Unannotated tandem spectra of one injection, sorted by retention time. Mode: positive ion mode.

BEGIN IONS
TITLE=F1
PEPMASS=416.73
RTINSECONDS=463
70.0658 999
171.0874 59
256.1767 154
284.1712 98
297.1543 66
341.1928 94
353.1925 356
354.1966 64
370.2196 56
388.2125 53
394.2087 292
395.2122 70
402.2303 138
402.7312 71
403.2202 69
408.2113 129
408.7119 52
410.2511 113
END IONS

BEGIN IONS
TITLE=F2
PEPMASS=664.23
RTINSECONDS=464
184.0908 123
185.0980 320
186.1057 999
187.1089 76
212.0067 285
214.0043 274
224.0837 96
230.0951 72
240.1015 259
579.5472 43
580.2116 93
580.8817 85
END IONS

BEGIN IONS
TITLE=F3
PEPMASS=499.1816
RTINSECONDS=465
136.0756 213
147.0439 999
148.0472 88
165.0544 43
182.0810 398
193.0968 57
204.0653 360
205.0686 44
239.1023 106
261.0865 96
END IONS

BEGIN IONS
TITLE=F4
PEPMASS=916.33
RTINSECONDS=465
212.1031 242
225.9684 156
226.1180 198
237.0017 220
238.9998 258
265.9807 735
266.9845 111
267.9787 807
283.0070 402
285.0047 412
340.0296 327
341.1450 340
342.0261 361
494.1033 848
495.1071 193
496.1003 999
497.1027 163
897.3906 126
END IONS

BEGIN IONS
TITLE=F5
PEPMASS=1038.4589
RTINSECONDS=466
263.1384 798
264.1423 95
283.1770 410
340.1971 87
395.2464 84
471.2379 716
472.2422 152
602.2789 128
622.2612 93
715.3489 103
732.3478 83
733.3693 999
734.3696 587
735.3748 90
765.3705 123
864.4056 107
909.4146 126
1038.4567 485
END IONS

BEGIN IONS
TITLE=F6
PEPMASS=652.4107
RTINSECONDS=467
70.0658 91
72.0813 63
86.0969 209
87.0445 141
89.0602 999
90.0634 41
131.0703 59
133.0858 718
177.1119 171
END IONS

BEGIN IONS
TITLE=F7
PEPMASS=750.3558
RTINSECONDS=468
70.0658 66
714.3349 118
715.3267 89
732.3452 999
733.3486 492
750.3535 63
END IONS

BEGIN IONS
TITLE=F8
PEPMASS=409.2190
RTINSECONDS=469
70.0658 999
127.0976 45
233.1497 54
242.1608 122
270.1554 96
297.1552 100
327.1768 80
339.1767 388
340.1795 70
356.2031 62
366.6926 79
368.2404 47
394.2077 406
395.2194 406
395.7227 171
396.2339 248
397.2376 55
409.2135 59
END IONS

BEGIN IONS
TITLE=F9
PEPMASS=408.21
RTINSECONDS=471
70.0658 999
127.0980 44
171.0877 43
233.1496 68
242.1605 144
270.1553 95
297.1550 119
327.1764 80
339.1769 487
340.1797 49
353.1926 51
356.2034 68
366.6923 122
368.2403 59
394.2077 561
395.2206 605
395.7226 162
396.2344 298
END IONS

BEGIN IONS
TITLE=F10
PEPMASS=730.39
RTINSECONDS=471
136.0759 52
167.0922 112
680.3600 67
681.3420 69
698.3606 906
699.3641 446
711.3582 45
712.3713 66
714.3397 82
730.3902 999
END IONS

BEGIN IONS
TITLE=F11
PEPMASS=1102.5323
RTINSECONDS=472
120.0808 193
217.1338 191
226.1178 190
245.1282 204
297.1213 180
297.1555 190
314.1457 193
316.1646 326
318.1476 365
359.1706 245
373.1860 294
375.1690 237
396.1880 190
640.3055 280
690.3260 999
691.3270 236
711.3482 192
728.3677 294
END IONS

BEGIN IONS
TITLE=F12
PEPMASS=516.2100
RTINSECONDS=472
86.0968 53
136.0756 246
147.0439 999
148.0475 77
182.0810 581
183.0847 53
193.0971 49
204.0654 710
205.0690 78
239.1022 205
261.0867 204
296.1236 241
297.1271 44
307.1399 52
318.1082 205
335.1345 62
353.1440 41
481.1711 65
END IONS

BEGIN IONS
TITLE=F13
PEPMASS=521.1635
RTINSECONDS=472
358.1004 999
359.1035 173
521.1637 671
END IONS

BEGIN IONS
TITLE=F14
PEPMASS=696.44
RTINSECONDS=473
120.0813 64
133.0859 999
167.0928 57
175.0963 61
177.1120 270
226.1194 63
END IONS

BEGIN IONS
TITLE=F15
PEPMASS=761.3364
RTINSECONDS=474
185.0920 450
212.1029 544
213.0870 475
678.3046 327
707.3176 394
707.6484 422
746.3304 527
746.6647 493
746.9988 402
752.0093 437
752.3333 428
752.6724 405
753.0074 380
755.6621 589
755.9962 711
756.3313 654
756.6635 364
761.3364 999
END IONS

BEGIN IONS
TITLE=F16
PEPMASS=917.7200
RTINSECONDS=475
204.0987 93
212.1031 227
221.0924 117
233.1281 684
234.1316 92
261.1229 406
262.1241 100
318.1445 179
347.1731 147
367.1597 132
375.1669 245
389.1813 268
464.2134 999
465.2175 243
627.2783 164
732.3481 94
783.3098 101
882.4211 101
END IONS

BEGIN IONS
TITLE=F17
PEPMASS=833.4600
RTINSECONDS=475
284.1713 45
434.2393 49
514.2409 90
530.2766 80
532.2572 62
548.2859 75
550.2646 44
671.3187 54
756.4017 44
758.3867 66
788.4152 57
798.4107 70
799.4022 75
802.4184 269
815.4212 114
816.4332 999
817.4321 269
831.4445 150
END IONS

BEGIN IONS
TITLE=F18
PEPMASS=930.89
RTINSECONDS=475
136.0757 999
150.0580 401
193.0979 330
221.0927 264
233.1284 349
261.1240 252
264.1021 208
278.1143 294
279.1345 792
318.1442 192
335.1362 223
375.1685 268
453.1787 208
608.2378 353
679.2829 549
680.2915 325
732.3471 429
764.3762 189
END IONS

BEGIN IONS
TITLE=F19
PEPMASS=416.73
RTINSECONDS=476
70.0658 999
171.0873 55
256.1769 148
284.1706 103
297.1554 71
341.1926 84
353.1925 305
354.1970 67
370.2200 62
373.6991 47
394.2082 355
395.2115 95
402.2298 174
402.7316 57
403.2224 73
408.2104 146
408.7114 50
410.2501 107
END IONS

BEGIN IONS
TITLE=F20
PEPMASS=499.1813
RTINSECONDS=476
136.0756 203
147.0438 999
148.0472 87
165.0541 46
182.0810 400
193.0971 53
204.0652 330
239.1023 127
261.0865 103
END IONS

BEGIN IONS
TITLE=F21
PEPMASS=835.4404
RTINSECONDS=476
70.0657 80
70.9792 45
229.1541 78
249.0001 50
365.8515 61
412.0324 57
434.2398 83
442.9358 62
548.2814 68
585.2032 55
817.4302 999
818.4293 514
835.4449 789
END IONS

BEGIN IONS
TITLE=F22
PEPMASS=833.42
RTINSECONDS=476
514.2375 97
530.2720 104
531.2720 49
532.2496 52
548.2818 82
671.3215 54
756.4028 61
758.3949 52
788.4185 60
798.4070 66
799.3938 63
802.4208 262
815.4144 153
816.4337 999
817.4252 169
831.4456 297
END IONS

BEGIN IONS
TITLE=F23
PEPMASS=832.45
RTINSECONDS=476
284.1715 21
434.2392 61
435.2415 20
514.2409 31
530.2726 60
531.2726 20
532.2530 26
548.2838 39
671.3146 24
687.3420 17
758.3998 18
786.4267 22
787.4290 18
788.4284 22
814.4230 39
815.4222 46
816.4146 73
832.4472 999
END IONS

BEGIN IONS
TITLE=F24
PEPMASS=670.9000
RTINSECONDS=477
185.0979 756
186.1055 265
212.0067 643
214.0045 767
269.1105 167
328.1836 999
329.1864 257
372.1738 135
569.2001 130
574.5374 127
574.8757 164
575.2091 262
575.5416 127
580.5482 188
580.8814 284
581.2160 325
581.5470 156
586.8828 124
END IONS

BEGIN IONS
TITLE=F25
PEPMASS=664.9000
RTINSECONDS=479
185.0979 689
186.1051 282
212.0068 476
214.0045 554
323.1351 91
328.1838 999
329.1851 298
563.5396 81
568.5366 92
568.8696 112
569.5435 93
575.2101 120
575.5423 110
575.8837 97
580.8840 164
581.2166 326
581.5494 125
597.3774 95
END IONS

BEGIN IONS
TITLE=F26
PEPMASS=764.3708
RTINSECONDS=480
70.0659 67
269.1610 43
714.3367 120
715.3280 64
732.3442 999
733.3469 513
746.3617 54
764.3757 294
END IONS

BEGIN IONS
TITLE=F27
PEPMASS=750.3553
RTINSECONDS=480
70.0658 63
92.1063 41
714.3286 101
715.3265 90
732.3448 999
733.3472 444
750.3572 79
END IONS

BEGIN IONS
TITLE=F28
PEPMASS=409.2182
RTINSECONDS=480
70.0658 999
71.0691 42
127.0979 46
242.1605 105
270.1556 66
297.1549 92
327.1770 73
339.1768 324
340.1797 50
353.1927 93
366.6911 59
380.1915 48
394.2077 368
395.2198 342
395.7225 139
396.2354 174
401.2038 60
409.2205 44
END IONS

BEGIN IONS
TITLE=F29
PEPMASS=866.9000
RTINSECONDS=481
737.3704 337
833.4283 579
834.3995 709
834.8807 365
835.3918 351
841.3871 426
841.8880 486
842.3885 322
847.4400 844
848.4470 937
849.4121 723
850.3937 999
850.8920 913
851.3932 614
857.4008 535
857.9012 574
858.4001 367
866.9055 577
END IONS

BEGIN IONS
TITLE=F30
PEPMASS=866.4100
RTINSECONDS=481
243.1703 141
737.3674 275
833.4282 680
834.3993 513
834.8802 343
835.3829 270
841.3857 402
841.8865 469
842.3879 289
847.4400 999
848.4476 804
849.4085 589
850.3925 750
850.8939 841
851.3947 490
857.3998 449
857.9006 595
858.3986 263
END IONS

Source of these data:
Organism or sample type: Theonella swinhoei
Instrument: Q Exactive
Preparation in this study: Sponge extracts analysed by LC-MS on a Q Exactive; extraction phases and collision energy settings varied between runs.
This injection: material: sponge tissue
Dataset: Theonella swinhoei (white chemotype)
